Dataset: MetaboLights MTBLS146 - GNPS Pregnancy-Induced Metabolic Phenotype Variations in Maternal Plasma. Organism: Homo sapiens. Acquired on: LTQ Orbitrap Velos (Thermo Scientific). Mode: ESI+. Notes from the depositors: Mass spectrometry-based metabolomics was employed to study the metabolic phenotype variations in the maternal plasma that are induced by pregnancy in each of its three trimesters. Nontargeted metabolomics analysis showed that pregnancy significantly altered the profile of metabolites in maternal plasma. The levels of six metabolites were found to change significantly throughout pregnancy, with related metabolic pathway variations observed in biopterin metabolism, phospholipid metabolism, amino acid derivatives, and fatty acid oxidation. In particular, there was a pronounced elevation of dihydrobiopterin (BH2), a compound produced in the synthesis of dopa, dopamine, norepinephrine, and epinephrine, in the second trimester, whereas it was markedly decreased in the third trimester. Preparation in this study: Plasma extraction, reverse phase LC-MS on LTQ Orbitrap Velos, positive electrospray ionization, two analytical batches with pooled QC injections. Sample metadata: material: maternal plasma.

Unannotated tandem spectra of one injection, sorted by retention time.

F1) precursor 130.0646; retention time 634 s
peak_mz:116.2270 height:84 / peak_mz:113.1956 height:261 / peak_mz:102.2219 height:999 / peak_mz:99.2268 height:517 / peak_mz:98.3172 height:217 / peak_mz:88.2235 height:197 / peak_mz:86.0897 height:99 / peak_mz:85.2620 height:59 / peak_mz:84.1940 height:823 / peak_mz:74.3363 height:224 / peak_mz:72.2295 height:101 / peak_mz:60.1729 height:312 / peak_mz:58.3395 height:54

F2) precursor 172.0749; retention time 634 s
peak_mz:155.1395 height:59 / peak_mz:154.0852 height:186 / peak_mz:130.0550 height:999 / peak_mz:55.0204 height:340

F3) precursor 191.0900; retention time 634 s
peak_mz:173.1046 height:999 / peak_mz:172.1239 height:291 / peak_mz:131.1247 height:841 / peak_mz:130.1174 height:501

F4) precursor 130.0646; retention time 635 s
peak_mz:113.0806 height:280 / peak_mz:111.9886 height:347 / peak_mz:103.0692 height:88 / peak_mz:84.0323 height:999 / peak_mz:70.0776 height:182

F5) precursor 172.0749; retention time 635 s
peak_mz:155.1613 height:82 / peak_mz:154.1092 height:230 / peak_mz:144.0781 height:40 / peak_mz:130.0840 height:999 / peak_mz:88.1068 height:52 / peak_mz:55.0526 height:354

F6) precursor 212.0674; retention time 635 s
peak_mz:195.1380 height:71 / peak_mz:194.1188 height:999 / peak_mz:193.1340 height:482 / peak_mz:183.0621 height:120 / peak_mz:181.9380 height:54 / peak_mz:181.0497 height:312 / peak_mz:180.0947 height:106 / peak_mz:179.1225 height:63 / peak_mz:175.1995 height:154 / peak_mz:169.1361 height:129 / peak_mz:168.0415 height:447 / peak_mz:149.0574 height:71 / peak_mz:142.1667 height:71 / peak_mz:128.1165 height:86

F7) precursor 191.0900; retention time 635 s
peak_mz:173.0807 height:999 / peak_mz:172.0807 height:344 / peak_mz:131.0836 height:913 / peak_mz:130.1071 height:588

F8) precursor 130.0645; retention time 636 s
peak_mz:111.9833 height:76 / peak_mz:86.9890 height:103 / peak_mz:85.0096 height:68 / peak_mz:84.1211 height:999 / peak_mz:74.0180 height:156

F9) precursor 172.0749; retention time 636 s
peak_mz:155.1802 height:59 / peak_mz:154.0973 height:174 / peak_mz:130.0992 height:999 / peak_mz:88.1178 height:53 / peak_mz:55.0217 height:307

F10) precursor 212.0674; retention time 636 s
peak_mz:196.0673 height:67 / peak_mz:195.2031 height:52 / peak_mz:194.1049 height:999 / peak_mz:193.1277 height:337 / peak_mz:186.1139 height:73 / peak_mz:184.1663 height:158 / peak_mz:181.0763 height:52 / peak_mz:180.1234 height:187 / peak_mz:175.2016 height:95 / peak_mz:167.9618 height:695 / peak_mz:166.1324 height:104 / peak_mz:127.1452 height:64 / peak_mz:113.1509 height:51 / peak_mz:111.0736 height:49

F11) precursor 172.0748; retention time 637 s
peak_mz:155.1911 height:55 / peak_mz:154.1392 height:186 / peak_mz:144.1799 height:48 / peak_mz:130.0481 height:999 / peak_mz:55.0519 height:362

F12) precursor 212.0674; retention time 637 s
peak_mz:196.2088 height:106 / peak_mz:194.1040 height:999 / peak_mz:193.1674 height:363 / peak_mz:184.1837 height:121 / peak_mz:181.1698 height:262 / peak_mz:180.1476 height:219 / peak_mz:179.0464 height:87 / peak_mz:175.1603 height:160 / peak_mz:169.1458 height:95 / peak_mz:168.1119 height:675 / peak_mz:166.1077 height:129 / peak_mz:154.1951 height:112 / peak_mz:151.1502 height:87 / peak_mz:127.0356 height:178

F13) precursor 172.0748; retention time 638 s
peak_mz:155.0609 height:56 / peak_mz:154.0443 height:186 / peak_mz:130.0303 height:999 / peak_mz:89.0876 height:63 / peak_mz:55.0064 height:347

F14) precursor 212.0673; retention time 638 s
peak_mz:196.1386 height:67 / peak_mz:195.0873 height:122 / peak_mz:194.1039 height:999 / peak_mz:193.0828 height:352 / peak_mz:184.1240 height:289 / peak_mz:183.2071 height:107 / peak_mz:181.1521 height:357 / peak_mz:180.1718 height:105 / peak_mz:179.1493 height:75 / peak_mz:175.1781 height:153 / peak_mz:173.9840 height:101 / peak_mz:170.0189 height:90 / peak_mz:168.0647 height:625 / peak_mz:147.0092 height:127

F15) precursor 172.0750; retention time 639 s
peak_mz:155.1216 height:66 / peak_mz:154.0649 height:176 / peak_mz:144.0912 height:42 / peak_mz:130.0364 height:999 / peak_mz:89.1084 height:50 / peak_mz:88.0967 height:55 / peak_mz:55.0271 height:378

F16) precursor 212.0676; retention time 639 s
peak_mz:195.0959 height:178 / peak_mz:194.1075 height:999 / peak_mz:193.1167 height:318 / peak_mz:184.2307 height:110 / peak_mz:181.1436 height:226 / peak_mz:180.1721 height:120 / peak_mz:179.0802 height:134 / peak_mz:168.0981 height:592 / peak_mz:167.0988 height:113 / peak_mz:166.2072 height:86 / peak_mz:165.1926 height:137 / peak_mz:153.1617 height:99 / peak_mz:140.9958 height:114 / peak_mz:137.1428 height:86

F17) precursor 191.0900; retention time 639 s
peak_mz:173.0625 height:999 / peak_mz:172.0629 height:303 / peak_mz:131.0598 height:912 / peak_mz:130.0534 height:539

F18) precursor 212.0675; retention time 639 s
peak_mz:195.1097 height:241 / peak_mz:194.1928 height:878 / peak_mz:193.2032 height:277 / peak_mz:186.0995 height:98 / peak_mz:181.1754 height:261 / peak_mz:180.2159 height:169 / peak_mz:169.1954 height:97 / peak_mz:168.1767 height:999 / peak_mz:166.1904 height:121 / peak_mz:155.0600 height:105 / peak_mz:153.1728 height:172 / peak_mz:152.1556 height:109 / peak_mz:127.1585 height:127 / peak_mz:109.1273 height:116

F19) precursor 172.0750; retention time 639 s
peak_mz:155.0446 height:75 / peak_mz:154.0729 height:164 / peak_mz:130.0622 height:999 / peak_mz:89.0564 height:57 / peak_mz:88.0997 height:71 / peak_mz:54.9932 height:340

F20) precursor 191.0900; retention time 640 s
peak_mz:173.0678 height:999 / peak_mz:172.0603 height:308 / peak_mz:131.0980 height:928 / peak_mz:130.0965 height:516

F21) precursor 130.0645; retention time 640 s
peak_mz:115.1474 height:52 / peak_mz:113.0852 height:180 / peak_mz:112.1329 height:81 / peak_mz:86.9644 height:111 / peak_mz:84.0511 height:999 / peak_mz:56.0085 height:54

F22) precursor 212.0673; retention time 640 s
peak_mz:194.1723 height:999 / peak_mz:193.0184 height:210 / peak_mz:186.0721 height:130 / peak_mz:184.0432 height:109 / peak_mz:183.1833 height:187 / peak_mz:181.2075 height:147 / peak_mz:180.0843 height:300 / peak_mz:176.1361 height:119 / peak_mz:175.1528 height:75 / peak_mz:170.0788 height:94 / peak_mz:168.1499 height:940 / peak_mz:166.1395 height:191 / peak_mz:156.1508 height:121 / peak_mz:154.1499 height:156

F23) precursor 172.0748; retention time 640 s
peak_mz:154.0893 height:170 / peak_mz:130.1308 height:999 / peak_mz:55.0515 height:362

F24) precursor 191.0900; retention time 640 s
peak_mz:173.0671 height:999 / peak_mz:172.1051 height:321 / peak_mz:131.0802 height:852 / peak_mz:130.0979 height:505

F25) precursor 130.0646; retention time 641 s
peak_mz:113.1385 height:999 / peak_mz:100.1073 height:183 / peak_mz:94.0963 height:162 / peak_mz:88.1048 height:635 / peak_mz:85.9932 height:407

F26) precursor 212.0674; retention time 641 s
peak_mz:196.1497 height:54 / peak_mz:195.1446 height:151 / peak_mz:194.0865 height:835 / peak_mz:193.1907 height:311 / peak_mz:184.2003 height:198 / peak_mz:182.1895 height:74 / peak_mz:181.2095 height:216 / peak_mz:180.1393 height:192 / peak_mz:179.2042 height:241 / peak_mz:168.1691 height:999 / peak_mz:154.1937 height:165 / peak_mz:149.1955 height:70 / peak_mz:144.1702 height:55 / peak_mz:140.1557 height:57

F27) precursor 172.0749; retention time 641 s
peak_mz:155.1458 height:60 / peak_mz:154.0788 height:183 / peak_mz:130.1015 height:999 / peak_mz:89.1080 height:41 / peak_mz:54.9872 height:354

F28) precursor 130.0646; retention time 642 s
peak_mz:102.0809 height:810 / peak_mz:101.0394 height:903 / peak_mz:87.0379 height:999 / peak_mz:85.0181 height:397

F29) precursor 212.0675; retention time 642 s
peak_mz:196.1555 height:105 / peak_mz:195.1909 height:205 / peak_mz:194.1355 height:862 / peak_mz:193.2326 height:306 / peak_mz:184.1104 height:464 / peak_mz:183.1518 height:255 / peak_mz:182.1005 height:127 / peak_mz:181.1403 height:166 / peak_mz:180.1328 height:170 / peak_mz:179.1208 height:175 / peak_mz:169.0852 height:136 / peak_mz:168.0742 height:999 / peak_mz:154.1541 height:122 / peak_mz:153.1686 height:89

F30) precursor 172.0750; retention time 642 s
peak_mz:155.0917 height:46 / peak_mz:154.0953 height:201 / peak_mz:130.0940 height:999 / peak_mz:54.9940 height:306
